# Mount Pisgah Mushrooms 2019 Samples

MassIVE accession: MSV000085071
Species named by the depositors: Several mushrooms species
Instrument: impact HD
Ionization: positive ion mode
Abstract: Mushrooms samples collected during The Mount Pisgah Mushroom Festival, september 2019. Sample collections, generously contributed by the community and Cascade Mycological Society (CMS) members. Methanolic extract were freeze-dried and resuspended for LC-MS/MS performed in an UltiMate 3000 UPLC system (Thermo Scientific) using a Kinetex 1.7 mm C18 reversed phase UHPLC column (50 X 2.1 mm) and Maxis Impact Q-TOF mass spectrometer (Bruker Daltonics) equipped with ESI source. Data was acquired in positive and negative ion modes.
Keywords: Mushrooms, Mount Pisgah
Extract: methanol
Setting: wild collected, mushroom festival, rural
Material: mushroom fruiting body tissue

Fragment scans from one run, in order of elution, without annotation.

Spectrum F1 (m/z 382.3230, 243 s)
228.1788 <100>
382.3229 <83>
184.1857 <79>
229.1824 <15>
185.1884 <13>
128.1174 <9>
172.1109 <8>
154.0997 <7>
144.0567 <5>
210.1673 <4>
105.0418 <4>
114.1009 <4>
254.1966 <3>
312.2408 <3>
158.0958 <2>
140.0822 <2>
95.0566 <2>
173.1127 <2>

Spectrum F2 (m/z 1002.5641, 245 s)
602.2867 <100>
503.2126 <86>
485.2002 <46>
715.3713 <39>
772.3950 <39>
287.1278 <34>
603.2852 <30>
773.3942 <25>
388.1840 <22>
716.3745 <19>
370.1713 <18>
312.1436 <18>
330.1518 <18>
604.2894 <18>
871.4808 <17>
86.0645 <15>
872.4628 <12>
288.1325 <11>

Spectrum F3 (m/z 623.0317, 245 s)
623.0314 <100>
540.0045 <87>
477.9846 <30>
558.0139 <28>
475.9899 <19>
393.9621 <18>
455.9795 <16>
413.9709 <13>
415.9667 <10>
331.9422 <9>
541.0034 <9>
351.9494 <7>
353.9476 <6>
457.9818 <5>

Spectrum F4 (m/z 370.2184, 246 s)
144.0560 <100>
229.1524 <73>
227.1374 <35>
105.0409 <21>
184.1851 <21>
370.2177 <17>
214.1999 <14>
368.2434 <11>
230.1580 <11>
368.3431 <10>
145.0614 <9>
308.1190 <6>
127.0065 <5>
368.2057 <5>
249.1103 <5>
185.1896 <5>
228.1398 <4>
185.0762 <4>

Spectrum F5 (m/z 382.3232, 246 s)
228.1786 <100>
184.1852 <96>
382.3235 <89>
229.1828 <13>
144.0560 <13>
105.0419 <12>
185.1890 <12>
239.1581 <11>
172.1116 <10>
128.1183 <9>
380.3069 <7>
154.0993 <7>
114.1001 <6>
241.1567 <6>
254.1969 <5>
312.2384 <5>
158.0956 <4>
210.1650 <3>

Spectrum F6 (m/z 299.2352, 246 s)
299.2350 <100>
297.2199 <53>
105.0416 <24>
229.1524 <12>
195.1663 <6>
211.1065 <4>
227.1357 <4>
200.1234 <3>
125.0808 <3>
258.2058 <2>
225.1235 <2>
201.1273 <2>
152.1069 <1>
230.1575 <1>
106.0461 <1>
193.1488 <1>
185.0771 <1>
226.1277 <1>

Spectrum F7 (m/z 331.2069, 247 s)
331.2066 <100>
105.0413 <61>
229.1540 <12>
144.0567 <11>
277.2021 <7>
154.0256 <7>
103.0255 <6>
95.0561 <5>
79.0218 <5>
225.1199 <4>
261.1263 <4>
329.1950 <4>
91.0235 <3>
110.0558 <3>
125.0779 <3>
109.0737 <3>
93.0385 <3>
109.0448 <3>

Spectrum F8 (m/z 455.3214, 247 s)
144.0568 <100>
435.3256 <38>
324.2422 <31>
315.1930 <26>
145.0605 <14>
158.0694 <14>
453.3365 <13>
175.0964 <12>
240.1437 <10>
436.3299 <9>
170.0956 <8>
325.2463 <7>
412.2870 <6>
116.0433 <6>
196.1502 <6>
312.2423 <5>
376.2773 <5>
455.3229 <5>

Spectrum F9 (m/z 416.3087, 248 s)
416.3083 <100>
262.1652 <93>
218.1724 <82>
105.0418 <63>
263.1691 <17>
219.1757 <17>
254.1953 <13>
106.0448 <6>
244.1534 <4>
255.1982 <3>
144.0571 <2>
148.0525 <2>
103.0266 <2>
264.1725 <2>
396.3376 <1>
220.1802 <1>
79.0223 <1>
414.2403 <1>

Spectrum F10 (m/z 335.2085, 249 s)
333.2213 <100>
105.0411 <65>
185.0789 <41>
144.0551 <30>
127.0066 <12>
195.1659 <12>
335.2130 <9>
229.1532 <9>
170.0562 <8>
125.9997 <8>
287.1061 <7>
192.1537 <5>
186.0853 <5>
184.0675 <5>
107.0569 <4>
91.0250 <4>
202.0894 <4>
106.0433 <4>

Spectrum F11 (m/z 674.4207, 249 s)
185.0778 <100>
630.4298 <27>
230.0782 <22>
674.4207 <21>
186.0827 <19>
631.4326 <12>
229.0706 <10>
612.4211 <6>
187.0751 <4>
127.0060 <4>
231.0780 <4>
632.4332 <4>
125.9992 <3>
329.2861 <3>
613.4183 <2>
656.4062 <2>
232.0736 <2>
611.3581 <2>

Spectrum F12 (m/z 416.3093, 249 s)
262.1646 <100>
218.1723 <98>
105.0417 <98>
416.3087 <84>
219.1762 <21>
263.1680 <21>
254.1954 <10>
144.0573 <9>
106.0446 <7>
244.1524 <7>
396.3405 <5>
255.1685 <4>
103.0245 <4>
315.1969 <4>
414.3484 <3>
242.1953 <3>
264.1742 <3>
414.2363 <3>

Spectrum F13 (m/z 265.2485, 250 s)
265.2489 <100>
195.1660 <41>
125.0813 <14>
263.2337 <3>
196.1702 <3>
105.0433 <2>
126.0834 <2>
152.1072 <2>
154.1383 <2>
224.2193 <2>
139.0950 <1>
138.0889 <1>
193.1468 <1>
144.9717 <1>
137.0806 <1>
136.0378 <1>
124.0497 <1>
105.0101 <1>

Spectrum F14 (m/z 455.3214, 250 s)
144.0559 <100>
412.2896 <28>
315.2289 <27>
105.0414 <25>
324.2438 <17>
453.3240 <16>
315.1968 <15>
159.0618 <14>
185.0787 <13>
452.3505 <13>
413.2951 <12>
453.2327 <12>
453.2905 <11>
228.1358 <11>
312.2440 <10>
379.3597 <9>
145.0591 <9>
316.2342 <9>

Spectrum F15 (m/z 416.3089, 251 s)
416.3086 <100>
262.1654 <76>
218.1723 <70>
105.0416 <51>
396.3389 <27>
263.1687 <14>
219.1760 <14>
242.1951 <9>
254.1958 <9>
397.3427 <7>
184.1855 <7>
106.0454 <5>
244.1527 <4>
338.2938 <3>
414.3500 <3>
186.1270 <2>
255.1985 <2>
243.1966 <1>

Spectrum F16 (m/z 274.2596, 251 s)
274.2599 <100>
256.2484 <17>
88.0455 <8>
106.0582 <8>
102.0630 <4>
230.2308 <3>
257.2503 <2>
70.0331 <2>
105.0428 <1>
212.2203 <1>

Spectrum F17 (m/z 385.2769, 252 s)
385.2758 <100>
144.0560 <38>
383.2624 <35>
105.0412 <25>
241.1553 <18>
200.1806 <12>
185.0789 <9>
243.1672 <8>
315.1898 <7>
127.0040 <7>
315.2342 <7>
184.1893 <5>
147.0918 <5>
228.1758 <5>
95.0542 <5>
193.1496 <5>
121.0380 <5>
145.0768 <5>

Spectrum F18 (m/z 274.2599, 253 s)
274.2598 <100>
256.2475 <13>
106.0579 <9>
88.0462 <7>
70.0332 <4>
102.0637 <3>
230.2321 <3>
257.2520 <2>
105.0414 <2>
212.2181 <1>
71.0530 <1>
93.0434 <1>
186.0859 <1>
203.1402 <1>
95.0560 <1>
246.1050 <1>
100.0817 <1>
88.0830 <1>

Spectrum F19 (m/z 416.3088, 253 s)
416.3096 <100>
262.1657 <94>
105.0419 <87>
218.1722 <85>
396.3382 <57>
144.0566 <29>
242.1941 <22>
397.3393 <20>
414.3037 <19>
263.1688 <18>
219.1737 <16>
106.0446 <16>
254.1982 <10>
184.1870 <8>
271.1689 <7>
127.0054 <6>
299.1982 <6>
398.2971 <6>

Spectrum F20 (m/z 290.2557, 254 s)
242.2316 <100>
290.2558 <44>
88.0455 <23>
243.2355 <13>
118.0595 <9>
272.2441 <5>
122.0554 <5>
105.0405 <3>
228.2134 <3>
74.0299 <2>
89.0514 <2>
71.0538 <1>

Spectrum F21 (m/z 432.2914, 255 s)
136.0367 <100>
137.0212 <28>
432.2909 <19>
144.0562 <6>
279.2177 <4>
105.0412 <4>
414.2794 <3>
121.0745 <3>
246.1376 <3>
119.0078 <3>
261.2062 <2>
139.0866 <2>
138.0234 <2>
415.2784 <2>
95.0548 <2>
145.0594 <2>
286.1250 <1>
335.2455 <1>

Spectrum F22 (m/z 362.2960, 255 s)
362.2943 <100>
292.2144 <61>
360.2799 <27>
105.0424 <25>
274.2035 <25>
293.2162 <18>
290.2005 <16>
144.0566 <16>
360.2352 <12>
272.1875 <8>
179.0597 <8>
347.2581 <7>
185.0797 <7>
294.2177 <7>
275.2045 <6>
337.1960 <6>
291.2088 <5>
125.9997 <5>

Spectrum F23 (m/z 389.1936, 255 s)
144.0564 <100>
246.1115 <41>
387.2905 <29>
243.1701 <28>
105.0425 <25>
244.1741 <13>
145.0581 <11>
287.1598 <9>
387.2539 <9>
270.1813 <8>
247.1144 <7>
269.1501 <7>
389.1892 <6>
211.1050 <6>
170.0372 <5>
386.3173 <5>
200.1814 <4>
185.0758 <4>

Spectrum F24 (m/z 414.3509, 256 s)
184.1854 <100>
185.1886 <13>
128.1174 <11>
114.1002 <4>
105.0419 <4>
414.3479 <4>
396.3371 <3>
95.0577 <2>
144.0580 <1>
129.1201 <1>

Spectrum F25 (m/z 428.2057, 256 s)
144.0568 <100>
285.1247 <73>
286.1275 <19>
428.2066 <18>
287.1618 <18>
273.1438 <17>
105.0420 <16>
145.0593 <12>
262.1648 <10>
228.1795 <10>
95.0565 <7>
255.1359 <7>
159.0614 <6>
185.0780 <5>
426.3029 <5>
136.0381 <5>
137.0229 <5>
109.0744 <4>

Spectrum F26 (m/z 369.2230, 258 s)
144.0568 <100>
226.1417 <44>
145.0595 <11>
227.1455 <7>
143.0484 <3>
369.2230 <3>
117.0426 <2>
214.1612 <2>
105.0415 <2>
155.0393 <1>
229.1524 <1>
367.2349 <1>
319.2147 <1>

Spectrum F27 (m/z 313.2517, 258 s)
313.2517 <100>
105.0413 <25>
246.1123 <19>
243.1689 <14>
311.2390 <6>
209.1815 <5>
139.0994 <3>
127.0077 <2>
144.0571 <2>
224.1847 <2>
230.1707 <1>
124.0726 <1>
166.1230 <1>
123.0620 <1>
79.0232 <1>
110.0568 <1>
135.0930 <1>
151.0952 <1>

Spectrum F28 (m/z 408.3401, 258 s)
228.1780 <100>
408.3394 <80>
114.1006 <34>
229.1828 <19>
224.2200 <18>
172.1105 <12>
144.0573 <9>
154.0993 <8>
265.1541 <6>
210.1664 <5>
105.0413 <4>
390.2933 <4>
115.1034 <3>
127.0081 <3>
225.2266 <3>
263.1417 <3>
145.0611 <2>
130.0233 <2>

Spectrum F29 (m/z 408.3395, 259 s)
228.1780 <100>
408.3394 <62>
114.1005 <30>
224.2195 <22>
229.1820 <14>
144.0566 <8>
172.1116 <8>
105.0418 <7>
130.0248 <6>
390.2922 <6>
375.2948 <6>
406.2827 <5>
154.1001 <5>
242.1951 <4>
225.2215 <4>
210.1694 <3>
184.1828 <3>
95.0551 <3>

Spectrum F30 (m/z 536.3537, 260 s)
449.2821 <100>
450.2864 <29>
433.2848 <21>
536.3515 <17>
459.2630 <12>
184.0519 <11>
477.2786 <7>
434.2912 <7>
451.2867 <5>
460.2681 <5>
478.2810 <2>
534.3204 <2>
104.0800 <2>
185.0766 <2>
174.1273 <2>
533.3525 <1>
105.0397 <1>
431.2693 <1>

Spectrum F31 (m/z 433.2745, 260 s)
137.0212 <100>
153.0176 <65>
136.0369 <52>
415.2620 <30>
105.0415 <20>
144.0565 <13>
431.2675 <8>
416.2627 <7>
121.0737 <7>
138.0267 <6>
93.0431 <6>
431.3135 <6>
127.0058 <6>
228.1766 <5>
95.0557 <5>
154.0046 <5>
335.2527 <4>
218.1731 <4>

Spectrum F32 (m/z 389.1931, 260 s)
389.1927 <100>
105.0417 <35>
285.1247 <14>
144.0568 <4>
106.0443 <4>
286.1252 <3>
387.2976 <3>
159.0601 <3>
387.2428 <2>
243.1694 <2>
103.0276 <1>
77.0073 <1>
185.0786 <1>
283.1100 <1>
186.0864 <1>
244.1726 <1>
373.3108 <1>
241.1481 <1>

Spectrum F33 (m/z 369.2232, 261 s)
144.0563 <100>
226.1414 <58>
369.2230 <35>
145.0593 <14>
227.1449 <13>
105.0418 <9>
223.1999 <7>
367.2820 <6>
224.2016 <5>
143.0487 <5>
219.1190 <4>
265.1548 <3>
266.1570 <2>
366.2859 <2>
117.0427 <2>
228.1787 <2>
168.0582 <2>
79.0221 <1>

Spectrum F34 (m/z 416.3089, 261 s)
218.1723 <100>
105.0413 <36>
219.1760 <21>
413.3090 <14>
414.3110 <13>
184.1868 <4>
242.1947 <4>
396.3395 <4>
144.0574 <4>
106.0444 <2>
414.2466 <2>
220.1794 <2>
186.0839 <2>
244.1906 <1>
88.0812 <1>
343.2249 <1>
155.0843 <1>
397.3371 <1>

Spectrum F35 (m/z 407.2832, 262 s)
228.1786 <100>
226.1625 <15>
130.0247 <13>
114.1007 <12>
229.1816 <12>
172.1119 <9>
154.0989 <7>
144.0564 <6>
147.0528 <5>
210.1667 <4>
167.1208 <4>
105.0415 <3>
227.1650 <3>
84.0147 <3>
129.0382 <3>
173.1139 <2>
230.1823 <2>
405.2969 <2>

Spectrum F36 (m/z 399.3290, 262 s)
399.3291 <100>
257.1856 <58>
144.0568 <42>
105.0423 <13>
258.1895 <9>
329.2463 <7>
145.0600 <5>
397.2833 <5>
184.1856 <4>
134.0721 <4>
397.3398 <3>
88.0821 <3>
89.0126 <3>
127.0066 <3>
185.1917 <3>
242.1943 <3>
329.2126 <3>
351.1769 <2>

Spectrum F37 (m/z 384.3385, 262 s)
184.1852 <100>
185.1888 <13>
128.1176 <11>
384.3389 <3>
114.1006 <2>
228.1783 <1>
129.1207 <1>

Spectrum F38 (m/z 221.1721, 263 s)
95.0558 <100>
147.0924 <57>
105.0415 <53>
81.0387 <51>
109.0740 <50>
119.0588 <43>
133.0766 <37>
203.1591 <35>
107.0578 <35>
91.0242 <34>
121.0744 <23>
93.0406 <22>
123.0902 <19>
161.1116 <19>
79.0227 <18>
135.0933 <14>
149.1070 <12>
111.0887 <10>

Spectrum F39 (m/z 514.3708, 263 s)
236.1328 <100>
496.3575 <64>
512.3513 <47>
497.3613 <26>
144.0565 <17>
105.0425 <14>
514.3708 <12>
185.0753 <11>
478.3510 <10>
237.1320 <10>
495.3569 <9>
326.2245 <9>
188.0517 <8>
511.3390 <8>
369.2467 <7>
511.2794 <6>
512.2767 <6>
302.2000 <6>

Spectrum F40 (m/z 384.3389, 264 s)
184.1855 <100>
228.1776 <14>
185.1896 <13>
128.1181 <13>
384.3379 <9>
229.1805 <4>
105.0409 <3>
114.1016 <2>
366.3257 <2>
256.2077 <2>
382.2759 <2>
144.0553 <2>
129.1229 <1>
186.1255 <1>
367.3316 <1>
97.0704 <1>
210.1694 <1>
172.1095 <1>

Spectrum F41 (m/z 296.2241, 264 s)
296.2245 <100>
226.1415 <89>
227.1454 <13>
168.0592 <6>
169.0665 <6>
238.1435 <2>
228.1483 <2>
81.0377 <1>

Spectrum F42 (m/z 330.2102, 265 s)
328.2708 <100>
330.2105 <86>
105.0416 <67>
327.2667 <18>
226.1423 <11>
106.0456 <8>
290.1991 <6>
185.0777 <6>
124.0741 <5>
103.0250 <5>
258.1900 <5>
229.1487 <4>
223.2001 <4>
79.0213 <4>
125.0761 <3>
272.2031 <3>
95.0559 <3>
77.0063 <3>

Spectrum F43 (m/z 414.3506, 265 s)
228.1785 <100>
218.1723 <53>
229.1817 <15>
105.0421 <13>
172.1114 <10>
154.1005 <8>
414.3489 <6>
210.1667 <3>
262.1665 <2>
230.1835 <2>
242.1958 <2>
144.0562 <2>
219.1736 <2>
412.3009 <1>
140.0840 <1>

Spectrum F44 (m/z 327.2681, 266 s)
327.2682 <100>
105.0416 <19>
257.1867 <9>
124.0735 <5>
185.0772 <5>
280.1900 <3>
223.1984 <3>
138.0908 <3>
180.1423 <3>
79.0241 <3>
153.1162 <3>
193.1491 <2>
103.0249 <2>
244.1887 <2>
106.0458 <2>
88.0816 <2>
110.0552 <1>
127.0060 <1>

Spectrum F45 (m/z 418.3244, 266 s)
218.1723 <100>
105.0416 <34>
219.1763 <15>
376.2521 <13>
416.2600 <10>
144.0570 <8>
262.1657 <7>
127.0062 <5>
416.3131 <4>
88.0816 <4>
358.2610 <4>
229.1795 <3>
97.0724 <3>
261.1772 <3>
377.2520 <3>
220.1765 <2>
106.0437 <2>
186.0842 <2>

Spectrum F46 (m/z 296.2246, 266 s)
226.1416 <100>
296.2248 <98>
294.2842 <16>
109.0739 <16>
137.0708 <16>
168.0564 <12>
227.1425 <9>
105.0410 <7>
91.0267 <7>
121.0747 <6>
147.0911 <6>
145.0776 <6>
81.0404 <4>
135.0571 <4>
133.0793 <4>
95.0550 <4>
135.0926 <4>
161.1033 <4>

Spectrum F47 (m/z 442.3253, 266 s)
442.3268 <100>
262.1652 <97>
105.0421 <71>
148.0877 <54>
258.2061 <29>
263.1685 <19>
144.0566 <15>
439.3257 <14>
440.3112 <13>
149.0914 <9>
440.2588 <8>
185.0801 <7>
320.2444 <7>
120.0560 <7>
259.2087 <6>
244.1595 <5>
440.3623 <5>
421.3150 <5>

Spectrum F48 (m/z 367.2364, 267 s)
365.3435 <100>
184.1849 <54>
365.3070 <48>
367.2364 <40>
295.2606 <14>
144.0565 <12>
128.1190 <9>
105.0416 <7>
295.2267 <6>
223.1961 <4>
106.0216 <3>
225.1788 <3>
185.1876 <3>
267.1976 <2>
93.0400 <2>
214.1986 <2>
207.1647 <2>
296.2640 <2>

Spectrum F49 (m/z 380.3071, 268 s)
228.1784 <100>
151.0884 <21>
318.2667 <16>
172.1118 <10>
229.1803 <10>
105.0415 <6>
154.1005 <6>
210.1670 <5>
362.2591 <5>
380.3050 <4>
140.0830 <4>
378.3057 <3>
144.0587 <3>
105.0099 <3>
152.0919 <3>
293.1941 <2>
177.1080 <2>
121.0751 <2>

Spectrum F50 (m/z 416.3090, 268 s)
262.1648 <100>
105.0420 <29>
413.3452 <27>
414.3475 <23>
263.1692 <17>
244.1531 <7>
144.0565 <3>
200.1815 <3>
106.0445 <3>
122.0705 <2>
148.0518 <2>
218.1756 <2>
151.0895 <2>
414.2830 <2>
264.1754 <1>
286.2014 <1>
343.2631 <1>
145.0583 <1>

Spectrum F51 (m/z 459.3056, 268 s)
456.3038 <100>
457.3052 <55>
144.0556 <24>
105.0417 <11>
320.2442 <10>
318.2702 <6>
430.3411 <5>
145.0580 <4>
302.1637 <3>
310.2662 <3>
107.0579 <3>
149.1098 <3>
321.2395 <3>
428.3144 <3>
308.1924 <3>
262.1578 <3>
122.0364 <2>
186.0804 <2>

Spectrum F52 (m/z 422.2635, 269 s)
358.2613 <100>
422.2628 <53>
220.1126 <30>
359.2648 <27>
248.1458 <21>
105.0413 <16>
407.2417 <7>
127.0061 <7>
246.1331 <6>
249.1504 <5>
221.1166 <5>
228.1782 <5>
136.0507 <4>
360.2662 <4>
150.0631 <4>
145.0181 <3>
186.0836 <3>
198.0371 <2>

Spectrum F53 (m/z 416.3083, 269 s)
262.1650 <100>
105.0418 <31>
151.0881 <26>
263.1685 <20>
144.0567 <14>
413.3451 <13>
414.3483 <11>
271.2027 <10>
414.2860 <8>
127.0071 <4>
244.1551 <4>
148.0886 <3>
228.1806 <3>
122.0701 <3>
103.0262 <3>
121.0373 <3>
177.1067 <3>
126.0001 <2>

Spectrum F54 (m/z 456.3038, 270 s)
456.3017 <100>
144.0556 <47>
440.3129 <30>
454.3846 <13>
185.0780 <11>
453.3187 <11>
186.0852 <10>
228.1588 <10>
95.0557 <9>
285.2227 <8>
454.3214 <7>
105.0397 <7>
240.1625 <7>
257.1840 <7>
127.0071 <7>
291.1470 <7>
372.2100 <7>
165.0395 <6>

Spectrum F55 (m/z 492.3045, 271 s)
184.0525 <100>
104.0788 <27>
124.9742 <11>
492.3070 <8>
86.0664 <6>
185.0551 <6>
105.0408 <4>
474.2910 <3>
309.2324 <3>
490.2906 <3>
258.0950 <3>
144.0576 <3>
201.1012 <2>
310.2363 <2>
315.1777 <2>
490.3344 <2>
162.9940 <2>
186.0599 <1>

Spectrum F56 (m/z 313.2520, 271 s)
313.2513 <100>
105.0417 <32>
243.1694 <17>
209.1816 <8>
139.0980 <5>
295.2136 <3>
210.1813 <1>
106.0452 <1>
189.1038 <1>
244.1764 <1>
103.0269 <1>
151.0900 <1>
311.2340 <1>
95.0567 <1>
297.2246 <1>
109.0457 <1>
143.0626 <1>
277.2088 <1>

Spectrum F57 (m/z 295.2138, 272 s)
293.2812 <100>
223.2006 <26>
93.0413 <15>
121.0737 <12>
95.0546 <10>
107.0572 <9>
277.2039 <8>
151.0910 <8>
153.1136 <7>
144.0573 <7>
224.2053 <6>
133.0764 <6>
226.1401 <5>
109.0744 <5>
147.0981 <5>
83.0555 <5>
119.0625 <5>
81.0389 <5>

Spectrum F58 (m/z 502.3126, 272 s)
119.0589 <100>
88.0819 <49>
135.0557 <38>
120.0622 <11>
107.0576 <8>
415.2033 <7>
281.1226 <5>
136.0598 <5>
129.0277 <4>
89.0849 <4>
133.0391 <3>
147.0399 <3>
71.0535 <3>
111.0169 <3>
437.1880 <2>
416.2080 <2>
91.0249 <2>
105.0410 <2>

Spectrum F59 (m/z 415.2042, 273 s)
119.0588 <100>
135.0552 <16>
107.0576 <12>
120.0625 <10>
413.3086 <7>
91.0238 <3>
133.0399 <3>
117.0419 <2>
105.0411 <2>
136.0584 <2>
104.0334 <1>
108.0615 <1>
111.0147 <1>

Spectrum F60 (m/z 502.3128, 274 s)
119.0585 <100>
88.0816 <68>
135.0553 <54>
500.3192 <20>
499.3275 <11>
499.3894 <10>
415.2032 <9>
216.0800 <8>
105.0418 <8>
152.0142 <7>
200.1816 <7>
120.0600 <7>
84.0135 <7>
71.0524 <6>
129.0271 <6>
185.0778 <6>
107.0567 <6>
199.0502 <6>

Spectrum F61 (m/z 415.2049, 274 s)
413.3085 <100>
119.0588 <43>
271.2033 <34>
105.0421 <27>
144.0572 <26>
228.1784 <24>
262.1664 <20>
200.1819 <14>
343.2286 <8>
135.0544 <8>
107.0567 <8>
91.0249 <5>
272.2003 <5>
413.2579 <5>
229.1803 <4>
120.0604 <4>
263.1687 <3>
159.0610 <2>

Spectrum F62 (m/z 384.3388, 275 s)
228.1781 <100>
229.1813 <13>
172.1109 <13>
154.1011 <11>
105.0413 <7>
144.0562 <7>
210.1677 <6>
382.2512 <6>
313.1761 <5>
184.1843 <5>
93.0403 <4>
382.3596 <3>
384.3402 <3>
97.0729 <3>
173.0606 <2>
364.2762 <2>
381.2466 <2>
127.0082 <2>

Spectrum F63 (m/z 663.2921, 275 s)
337.2628 <100>
154.9870 <24>
338.2669 <24>
234.9594 <6>
229.0300 <5>
211.0170 <5>
247.0419 <4>
622.0238 <4>
172.9988 <4>
98.9546 <4>
290.9923 <3>
371.2018 <3>
309.0005 <2>
339.2685 <2>
81.0383 <2>
473.2661 <2>
95.0553 <2>
369.1848 <2>

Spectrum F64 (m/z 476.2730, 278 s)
306.2669 <100>
335.2467 <69>
336.2522 <17>
333.2441 <16>
144.0565 <15>
105.0420 <13>
307.2709 <13>
185.0773 <12>
304.2520 <11>
95.0542 <10>
334.2451 <10>
186.0861 <9>
81.0393 <8>
262.1652 <6>
311.2430 <6>
261.2068 <5>
473.3571 <5>
133.0756 <5>

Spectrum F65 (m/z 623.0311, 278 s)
623.0306 <100>
540.0035 <86>
558.0139 <28>
477.9841 <27>
475.9881 <17>
455.9816 <17>
393.9619 <15>
415.9651 <12>
413.9721 <10>
541.0076 <9>
331.9437 <9>
353.9493 <6>
457.9788 <5>
351.9485 <5>

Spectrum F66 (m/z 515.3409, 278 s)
184.0528 <100>
104.0793 <21>
124.9730 <8>
311.2452 <7>
461.3467 <7>
86.0654 <7>
500.3081 <5>
185.0556 <5>
146.9568 <5>
105.0404 <5>
457.2228 <4>
144.0562 <4>
365.2499 <3>
513.3398 <3>
513.3886 <3>
101.0418 <3>
236.1326 <3>
335.2487 <3>

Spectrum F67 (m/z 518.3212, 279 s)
184.0529 <100>
104.0791 <25>
518.3217 <13>
337.2638 <13>
124.9740 <8>
516.3427 <7>
185.0549 <6>
86.0661 <6>
500.3103 <4>
461.3461 <3>
146.9571 <3>
258.0959 <3>
218.1734 <2>
105.0427 <2>
515.3304 <2>
186.0570 <2>
335.2466 <1>
501.3150 <1>

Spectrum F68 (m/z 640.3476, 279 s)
337.2628 <100>
461.1997 <29>
338.2655 <27>
286.9768 <16>
220.0189 <9>
188.0715 <7>
462.2021 <6>
230.0789 <4>
186.0850 <3>
250.0320 <3>
304.0691 <3>
268.0435 <2>
95.0574 <2>
286.0542 <2>
473.1938 <2>
175.1275 <2>
221.0205 <2>
152.0499 <2>

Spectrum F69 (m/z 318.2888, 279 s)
136.9066 <100>
154.9187 <66>
192.9387 <30>
172.9303 <19>
95.0533 <19>
228.9607 <18>
127.0044 <17>
270.2648 <17>
123.0523 <16>
219.0014 <15>
210.9507 <15>
118.8928 <15>
105.0431 <13>
190.9435 <11>
280.9623 <11>
318.2898 <10>
179.1189 <10>
255.0289 <9>

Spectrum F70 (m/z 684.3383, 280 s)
337.2634 <100>
166.0272 <56>
338.2651 <30>
214.0531 <29>
196.0413 <19>
376.2713 <16>
473.1900 <15>
622.0255 <14>
232.0658 <10>
474.2018 <8>
600.2970 <8>
154.9859 <7>
184.0397 <6>
335.0662 <6>
377.2783 <6>
455.1808 <6>
601.2991 <6>
88.0814 <6>

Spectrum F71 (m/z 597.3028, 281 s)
337.2631 <100>
338.2657 <29>
154.9870 <17>
263.2227 <7>
261.0228 <6>
98.9551 <5>
95.0558 <5>
335.0632 <4>
109.0733 <3>
172.9985 <3>
81.0389 <3>
121.0752 <3>
339.2691 <3>
107.0572 <3>
123.0910 <3>
245.2100 <3>
317.0494 <2>
175.1272 <2>

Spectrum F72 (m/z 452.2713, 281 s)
311.2462 <100>
312.2499 <24>
280.2511 <14>
154.9872 <9>
237.2042 <7>
98.9554 <5>
81.0383 <5>
281.2559 <5>
121.0768 <4>
97.0725 <4>
313.2524 <4>
135.0938 <3>
219.1935 <3>
144.0564 <3>
111.0538 <3>
107.0590 <2>
83.0543 <2>
95.0559 <2>

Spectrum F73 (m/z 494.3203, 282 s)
184.0527 <100>
104.0786 <19>
494.3206 <15>
405.2545 <13>
124.9736 <7>
185.0558 <5>
311.2483 <4>
86.0660 <4>
476.3075 <4>
492.3242 <3>
406.2578 <3>
258.0935 <2>
389.2577 <2>
236.1306 <2>
166.0402 <1>
186.0574 <1>
477.3127 <1>
105.0824 <1>

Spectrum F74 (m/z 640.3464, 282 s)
337.2629 <100>
556.3003 <40>
188.0715 <37>
338.2666 <24>
152.0471 <18>
538.2913 <17>
557.3052 <14>
220.0194 <10>
594.4092 <9>
206.0832 <9>
122.0337 <9>
140.0461 <8>
294.0602 <8>
170.0597 <7>
604.3237 <6>
586.3105 <5>
539.2936 <5>
189.0740 <4>
